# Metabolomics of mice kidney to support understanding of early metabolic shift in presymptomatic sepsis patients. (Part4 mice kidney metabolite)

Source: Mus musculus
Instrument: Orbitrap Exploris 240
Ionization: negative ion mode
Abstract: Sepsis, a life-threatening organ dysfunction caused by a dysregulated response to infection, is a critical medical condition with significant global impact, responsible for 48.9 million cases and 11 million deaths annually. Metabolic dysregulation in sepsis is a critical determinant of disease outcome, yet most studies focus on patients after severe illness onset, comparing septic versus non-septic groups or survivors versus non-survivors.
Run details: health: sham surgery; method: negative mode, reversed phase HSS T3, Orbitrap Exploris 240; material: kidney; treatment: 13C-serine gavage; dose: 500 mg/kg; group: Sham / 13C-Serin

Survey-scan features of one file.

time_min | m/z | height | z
0.10 | 145.931 | 1.4e6 | -
0.14 | 205.840 | 5.6e5 | 1
0.16 | 127.870 | 9.4e5 | 1
0.20 | 100.934 | 6.7e5 | -
0.21 | 125.873 | 1.5e6 | 1
0.22 | 215.868 | 1.6e6 | 1
0.23 | 135.902 | 1.9e6 | 1
0.26 | 145.931 | 2.5e6 | 1
0.26 | 136.863 | 4.0e5 | -
0.28 | 102.949 | 7.3e5 | 1
0.29 | 235.926 | 2.6e6 | -
0.29 | 231.932 | 7.1e5 | -
0.29 | 187.942 | 6.0e5 | -
0.31 | 146.939 | 2.5e6 | 1
0.31 | 190.928 | 1.4e6 | 1
0.31 | 336.859 | 5.4e5 | 1
0.31 | 98.907 | 3.4e5 | -
0.32 | 132.868 | 1.3e6 | -
0.33 | 134.865 | 1.1e6 | -
0.33 | 198.936 | 1.0e6 | -
0.34 | 155.874 | 5.9e5 | -
0.34 | 157.872 | 3.7e5 | -
0.64 | 112.986 | 6.0e5 | -
0.75 | 197.902 | 6.0e5 | -
0.78 | 217.866 | 1.1e6 | 1
0.79 | 215.868 | 1.8e6 | -
0.79 | 207.837 | 5.0e5 | -
0.79 | 205.840 | 4.9e5 | -
0.83 | 89.024 | 3.6e5 | -
0.84 | 145.931 | 1.9e6 | -
0.87 | 225.897 | 2.1e6 | 1
0.87 | 125.873 | 1.5e6 | -
0.87 | 127.870 | 9.5e5 | -
0.91 | 89.024 | 3.5e5 | -
1.01 | 145.931 | 2.4e6 | -
1.01 | 207.931 | 1.0e6 | 1
1.01 | 114.989 | 7.7e5 | 1
1.02 | 174.956 | 7.5e6 | 1
1.02 | 158.979 | 5.2e6 | 1
1.02 | 272.959 | 2.5e6 | 1
1.02 | 130.984 | 2.3e6 | 1
1.02 | 146.961 | 1.7e6 | 1
1.02 | 288.936 | 1.4e6 | 1
1.02 | 402.917 | 4.2e5 | 1
1.02 | 304.909 | 3.4e5 | 1
1.08 | 112.986 | 2.1e7 | 1
1.08 | 248.960 | 5.1e6 | -
1.08 | 164.957 | 4.4e6 | -
1.08 | 270.900 | 3.0e6 | -
1.08 | 180.973 | 2.9e6 | 1
1.08 | 254.926 | 2.5e6 | -
1.09 | 96.970 | 1.4e7 | -
1.09 | 128.960 | 3.8e6 | -
1.09 | 286.874 | 1.5e6 | -
1.09 | 354.862 | 1.5e6 | -
1.09 | 180.931 | 1.1e6 | -
1.09 | 155.874 | 7.5e5 | -
1.09 | 216.928 | 5.3e5 | -
1.09 | 157.872 | 5.2e5 | -
1.09 | 232.902 | 3.7e5 | -
1.09 | 198.918 | 3.6e5 | -
1.10 | 102.957 | 2.8e6 | -
1.10 | 154.928 | 1.0e6 | -
1.10 | 104.954 | 8.4e5 | -
1.11 | 215.033 | 1.6e7 | 1
1.11 | 92.928 | 3.0e6 | -
1.11 | 239.017 | 8.7e5 | -
1.11 | 132.946 | 3.7e5 | -
1.12 | 197.808 | 6.4e7 | 1
1.12 | 195.811 | 5.3e7 | -
1.12 | 160.842 | 1.4e7 | -
1.12 | 162.839 | 1.3e7 | -
1.12 | 201.802 | 5.9e6 | 1
1.12 | 164.836 | 4.4e6 | -
1.12 | 193.816 | 3.0e6 | -
1.12 | 104.035 | 1.9e6 | -
1.12 | 202.079 | 1.5e6 | 1
1.12 | 181.966 | 1.3e6 | -
1.12 | 196.811 | 1.1e6 | -
1.12 | 158.847 | 7.6e5 | -
1.12 | 171.006 | 5.9e5 | -
1.12 | 183.963 | 5.1e5 | -
1.12 | 243.966 | 5.0e5 | -
1.13 | 124.007 | 3.1e7 | 1
1.13 | 225.062 | 4.1e6 | -
1.13 | 132.030 | 3.7e6 | 1
1.13 | 271.004 | 1.8e6 | -
1.13 | 154.062 | 1.8e6 | 1
1.13 | 207.837 | 1.3e6 | -
1.13 | 205.840 | 1.1e6 | -
1.13 | 286.978 | 8.9e5 | -
1.13 | 131.046 | 5.6e5 | -
1.13 | 163.847 | 4.9e5 | -
1.13 | 209.834 | 4.7e5 | -
1.13 | 161.850 | 4.4e5 | -
1.13 | 191.995 | 3.7e5 | -
1.13 | 125.873 | 3.5e5 | -
1.14 | 193.035 | 1.0e7 | 1
1.14 | 78.959 | 2.9e6 | -
1.14 | 132.868 | 1.4e6 | -
1.14 | 249.022 | 1.3e6 | -
1.14 | 134.865 | 1.1e6 | -
1.14 | 113.024 | 7.6e5 | -
1.14 | 318.050 | 5.2e5 | -
1.14 | 103.004 | 4.6e5 | -
1.14 | 136.863 | 4.5e5 | -
1.14 | 175.025 | 3.8e5 | -
1.15 | 271.827 | 1.3e6 | -
1.15 | 273.824 | 1.1e6 | -
1.15 | 235.850 | 1.1e6 | -
1.15 | 237.847 | 7.9e5 | -
1.15 | 131.035 | 6.4e5 | -
1.15 | 191.020 | 6.1e5 | -
1.15 | 275.821 | 3.8e5 | -
1.16 | 231.932 | 1.7e7 | -
1.16 | 187.942 | 1.4e7 | -
1.16 | 232.931 | 1.8e6 | 1
1.16 | 188.942 | 1.4e6 | 1
1.16 | 157.931 | 9.2e5 | -
1.16 | 229.937 | 8.8e5 | -
1.16 | 185.947 | 7.5e5 | -
1.16 | 143.952 | 6.7e5 | -
1.16 | 175.942 | 5.4e5 | -
1.16 | 233.930 | 4.6e5 | -
1.16 | 141.936 | 4.2e5 | -
1.16 | 189.940 | 4.0e5 | -
1.16 | 186.934 | 3.9e5 | -
1.18 | 324.094 | 5.9e5 | -
1.19 | 195.051 | 2.6e7 | 1
1.19 | 118.051 | 2.2e6 | 1
1.19 | 187.861 | 1.9e6 | -
1.19 | 189.858 | 1.2e6 | -
1.19 | 145.062 | 8.3e5 | -
1.19 | 177.040 | 6.0e5 | 1
1.19 | 141.868 | 4.0e5 | -
1.19 | 248.922 | 3.8e5 | -
1.20 | 175.072 | 1.1e6 | 1
1.20 | 74.025 | 4.1e5 | -
1.21 | 173.104 | 3.4e6 | 1
1.21 | 131.083 | 9.8e5 | 1
1.21 | 245.043 | 4.1e5 | 1
1.22 | 146.046 | 1.8e7 | 1
1.22 | 383.100 | 1.5e6 | 1
1.22 | 128.035 | 1.3e6 | 1
1.22 | 68.996 | 1.2e6 | -
1.22 | 102.056 | 6.5e5 | 1
1.22 | 151.077 | 6.1e5 | -
1.22 | 367.105 | 4.5e5 | 1
1.22 | 382.104 | 4.4e5 | -
1.23 | 385.116 | 2.6e6 | -
1.23 | 135.030 | 7.2e5 | 1
1.23 | 384.120 | 6.4e5 | -
1.23 | 368.124 | 4.1e5 | -
1.24 | 217.049 | 5.1e6 | -
1.24 | 371.137 | 4.1e6 | 1
1.24 | 215.033 | 1.9e6 | 1
1.24 | 219.046 | 1.8e6 | -
1.24 | 369.121 | 1.6e6 | 1
1.24 | 165.041 | 1.2e6 | 1
1.24 | 370.140 | 1.1e6 | -
1.24 | 325.095 | 1.0e6 | -
1.24 | 355.105 | 9.6e5 | -
1.24 | 126.905 | 7.4e5 | -
1.24 | 94.981 | 7.1e5 | -
1.24 | 205.083 | 6.0e5 | -
1.25 | 139.985 | 8.5e6 | 1
1.25 | 341.126 | 6.0e5 | -
1.26 | 181.072 | 1.0e7 | 1
1.26 | 179.056 | 1.1e6 | -
1.26 | 101.025 | 4.4e5 | -
1.26 | 119.035 | 3.3e5 | -
1.27 | 151.061 | 2.9e6 | 1
1.27 | 194.104 | 1.8e6 | 1
1.27 | 197.067 | 8.3e5 | -
1.30 | 89.024 | 1.2e6 | -
1.30 | 256.050 | 4.8e5 | 1
1.30 | 164.039 | 3.4e5 | -
1.31 | 68.996 | 1.8e6 | -
1.31 | 195.051 | 8.4e5 | -
1.31 | 205.083 | 7.4e5 | -
1.31 | 215.033 | 5.7e5 | -
1.32 | 112.986 | 4.2e6 | -
1.32 | 256.059 | 2.1e6 | 1
1.32 | 149.046 | 1.0e6 | 1
1.32 | 132.868 | 9.3e5 | -
1.32 | 155.874 | 9.2e5 | -
1.32 | 395.096 | 7.6e5 | 1
1.32 | 214.996 | 7.1e5 | -
1.32 | 161.009 | 6.4e5 | -
1.32 | 157.872 | 5.7e5 | -
1.32 | 293.013 | 5.2e5 | -
1.32 | 160.842 | 4.1e5 | -
1.33 | 365.049 | 3.9e6 | 1
1.33 | 347.038 | 1.2e6 | -
1.33 | 134.865 | 9.1e5 | -
1.33 | 329.028 | 5.2e5 | -
1.33 | 182.059 | 4.4e5 | -
1.33 | 242.080 | 3.9e5 | -
1.34 | 185.022 | 1.1e8 | 1
1.34 | 371.051 | 1.3e7 | -
1.34 | 231.932 | 8.3e6 | -
1.34 | 187.942 | 6.8e6 | -
1.34 | 406.112 | 6.3e6 | 1
1.34 | 202.079 | 1.1e6 | 1
1.34 | 279.945 | 1.1e6 | -
1.34 | 232.931 | 8.2e5 | 1
1.34 | 188.941 | 7.1e5 | 1
1.34 | 284.947 | 6.6e5 | -
1.34 | 611.000 | 6.5e5 | -
1.34 | 152.996 | 6.5e5 | -
1.34 | 157.931 | 5.2e5 | -
1.34 | 143.952 | 4.3e5 | -
1.34 | 373.056 | 4.0e5 | -
1.34 | 229.937 | 3.6e5 | -
1.34 | 185.947 | 3.4e5 | -
1.34 | 136.863 | 3.3e5 | -
1.35 | 260.125 | 9.9e5 | 1
1.35 | 309.887 | 8.6e5 | -
1.35 | 311.884 | 5.8e5 | -
1.35 | 459.940 | 3.6e5 | 1
1.35 | 347.861 | 3.4e5 | -
1.36 | 317.147 | 5.7e5 | 1
1.36 | 274.919 | 4.6e5 | -
1.37 | 334.076 | 5.0e5 | -
1.37 | 289.116 | 3.3e5 | 1
1.39 | 189.088 | 8.6e5 | 1
1.39 | 215.160 | 6.0e5 | 1
1.40 | 206.104 | 6.7e5 | 1
1.40 | 146.082 | 4.1e5 | -
1.42 | 160.842 | 1.0e6 | 1
1.42 | 164.836 | 3.5e5 | -
1.43 | 273.911 | 1.4e6 | -
1.43 | 275.907 | 8.2e5 | -
1.43 | 197.808 | 5.3e5 | -
1.43 | 125.873 | 5.2e5 | -
1.43 | 215.869 | 5.0e5 | -
1.43 | 237.934 | 4.6e5 | -
1.43 | 225.897 | 4.4e5 | -
1.43 | 195.811 | 4.1e5 | -
1.43 | 217.866 | 3.8e5 | -
1.43 | 135.902 | 3.7e5 | -
1.43 | 207.837 | 3.5e5 | -
1.46 | 256.059 | 2.0e6 | 1
1.46 | 334.076 | 1.5e6 | 1
1.46 | 159.078 | 6.7e5 | -
1.46 | 328.036 | 4.6e5 | -
1.48 | 87.009 | 1.7e6 | 1
1.48 | 308.099 | 1.1e6 | 1
1.50 | 149.046 | 8.0e5 | 1
1.50 | 195.051 | 3.5e5 | -
1.51 | 273.910 | 3.0e6 | 1
1.51 | 237.934 | 1.4e6 | 1
1.51 | 296.917 | 5.5e5 | -
1.51 | 247.962 | 4.8e5 | 1
1.52 | 88.040 | 6.8e5 | 1
1.52 | 207.837 | 4.1e5 | -
1.53 | 215.868 | 8.0e5 | -
1.53 | 225.897 | 7.5e5 | 1
1.53 | 125.873 | 7.0e5 | -
1.53 | 135.902 | 6.6e5 | 1
1.53 | 217.866 | 5.0e5 | -
1.53 | 127.870 | 4.7e5 | -
1.53 | 205.840 | 4.0e5 | -
1.55 | 145.931 | 1.1e6 | -
1.55 | 130.062 | 8.0e5 | 1
1.56 | 68.996 | 1.0e6 | -
1.56 | 247.094 | 5.3e5 | -
1.56 | 173.009 | 4.5e5 | 1
1.56 | 189.088 | 3.8e5 | -
1.57 | 305.013 | 1.4e6 | 1
1.57 | 226.996 | 8.9e5 | 1
1.59 | 166.018 | 5.1e5 | 1
1.60 | 133.014 | 7.3e6 | 1
1.60 | 115.004 | 9.3e5 | 1
1.60 | 331.948 | 4.7e5 | -
1.60 | 221.902 | 4.3e5 | -
1.60 | 257.879 | 3.5e5 | -
1.69 | 125.873 | 1.4e6 | -
1.69 | 205.840 | 6.6e5 | 1
1.72 | 100.934 | 5.4e5 | -
1.76 | 235.926 | 1.7e6 | 1
1.76 | 225.897 | 1.7e6 | 1
1.76 | 215.868 | 1.6e6 | 1
1.76 | 135.902 | 1.4e6 | 1
1.76 | 127.870 | 9.7e5 | -
1.76 | 207.931 | 5.5e5 | 1
1.76 | 197.902 | 3.9e5 | -
1.83 | 332.068 | 3.2e6 | 1
1.83 | 145.931 | 1.8e6 | 1
1.83 | 260.994 | 1.2e6 | -
1.83 | 68.996 | 8.8e5 | 1
1.83 | 217.004 | 7.1e5 | -
1.83 | 288.078 | 6.6e5 | -
1.83 | 378.073 | 6.3e5 | -
1.83 | 262.003 | 4.1e5 | -
1.83 | 400.055 | 3.7e5 | 1
1.83 | 419.933 | 3.6e5 | 1
1.83 | 270.010 | 3.5e5 | -
1.89 | 356.098 | 5.6e5 | 1
1.91 | 203.104 | 1.1e6 | 1
1.92 | 178.978 | 8.0e5 | -
1.92 | 206.973 | 7.6e5 | -
1.94 | 160.842 | 5.1e5 | 1
1.94 | 132.868 | 4.3e5 | -
1.94 | 134.865 | 3.5e5 | -
1.98 | 317.937 | 3.9e5 | 1
2.00 | 225.897 | 1.5e6 | -
2.03 | 215.869 | 1.6e6 | 1
2.03 | 125.873 | 1.4e6 | -
2.03 | 127.870 | 9.1e5 | 1
2.03 | 207.837 | 6.3e5 | -
2.03 | 205.840 | 6.0e5 | -
2.03 | 227.894 | 4.9e5 | -
2.03 | 197.902 | 3.9e5 | -
2.07 | 89.024 | 9.9e6 | -
2.07 | 173.963 | 6.9e5 | -
2.07 | 171.947 | 6.8e5 | -
2.08 | 243.968 | 3.6e6 | 1
2.10 | 89.024 | 4.2e7 | 1
2.10 | 187.042 | 3.5e6 | 1
2.10 | 231.967 | 3.0e6 | 1
2.10 | 112.986 | 1.3e6 | -
2.10 | 186.046 | 8.5e5 | 1
2.10 | 227.937 | 4.6e5 | 1
2.10 | 232.976 | 4.2e5 | -
2.10 | 202.079 | 4.1e5 | -
2.10 | 313.004 | 3.4e5 | 1
2.11 | 178.920 | 3.4e5 | 1
2.12 | 231.099 | 3.5e5 | 1
2.21 | 217.119 | 3.8e5 | 1
2.24 | 100.934 | 4.3e5 | -
2.34 | 145.931 | 1.8e6 | -
2.34 | 292.966 | 9.4e5 | -
2.34 | 396.012 | 6.2e5 | 1
2.34 | 148.044 | 4.1e5 | 1
2.34 | 132.868 | 3.7e5 | -
2.42 | 100.934 | 8.6e5 | -
2.42 | 129.936 | 3.8e5 | -
2.48 | 132.868 | 4.1e5 | -
2.49 | 112.986 | 1.2e6 | -
2.51 | 111.020 | 2.0e6 | 1
2.51 | 68.996 | 7.3e5 | 1
2.52 | 127.870 | 1.1e6 | 1
2.52 | 207.837 | 7.3e5 | -
2.52 | 205.840 | 7.1e5 | -
2.55 | 215.868 | 1.9e6 | 1
2.55 | 125.873 | 1.7e6 | 1
2.63 | 128.035 | 1.9e6 | 1
2.63 | 252.900 | 1.7e6 | 1
2.63 | 262.929 | 1.3e6 | 1
2.63 | 288.877 | 9.4e5 | 1
2.63 | 272.958 | 6.5e5 | 1
2.63 | 68.996 | 6.0e5 | -
2.63 | 345.966 | 4.4e5 | 1
2.63 | 298.906 | 3.8e5 | 1
2.63 | 218.939 | 3.5e5 | 1
2.63 | 309.989 | 3.4e5 | 1
2.73 | 258.182 | 4.2e5 | 1
2.76 | 68.996 | 4.7e5 | -
2.78 | 100.934 | 4.5e5 | -
2.85 | 287.926 | 2.7e6 | 1
2.86 | 297.955 | 1.4e6 | 1
2.86 | 307.984 | 9.2e5 | 1
2.86 | 68.996 | 7.4e5 | 1
2.92 | 100.934 | 7.7e5 | -
2.92 | 129.936 | 4.6e5 | -
3.10 | 68.996 | 4.6e5 | -
3.10 | 187.109 | 3.6e5 | 1
3.29 | 205.840 | 5.9e5 | -
3.34 | 68.996 | 4.4e5 | -
3.43 | 68.996 | 4.2e5 | -
3.44 | 100.934 | 3.4e5 | -
3.50 | 197.902 | 5.6e5 | -
3.53 | 68.996 | 4.3e5 | -
3.74 | 89.024 | 5.1e5 | -
3.80 | 167.021 | 4.0e5 | 1
3.84 | 275.010 | 9.3e5 | -
3.84 | 360.099 | 3.9e5 | 1
3.89 | 100.934 | 3.4e5 | -
3.96 | 225.897 | 2.2e6 | -
3.96 | 227.894 | 7.8e5 | -
3.98 | 207.931 | 8.1e5 | 1
4.01 | 145.931 | 2.3e6 | -
4.02 | 285.073 | 1.6e6 | -
4.02 | 275.044 | 3.5e5 | -
4.04 | 380.224 | 1.4e6 | 1
4.04 | 426.230 | 8.8e5 | 1
4.04 | 286.081 | 3.9e5 | 1
4.04 | 379.218 | 3.7e5 | -
4.12 | 215.869 | 1.7e6 | -
4.12 | 125.873 | 1.5e6 | 1
4.12 | 217.866 | 1.0e6 | 1
4.12 | 207.837 | 4.3e5 | -
4.12 | 205.840 | 4.0e5 | -
4.13 | 225.897 | 2.3e6 | 1
4.13 | 135.902 | 2.0e6 | 1
4.13 | 100.934 | 3.8e5 | -
4.14 | 235.926 | 2.4e6 | 1
4.16 | 146.939 | 9.4e5 | -
4.17 | 145.931 | 2.9e6 | 1
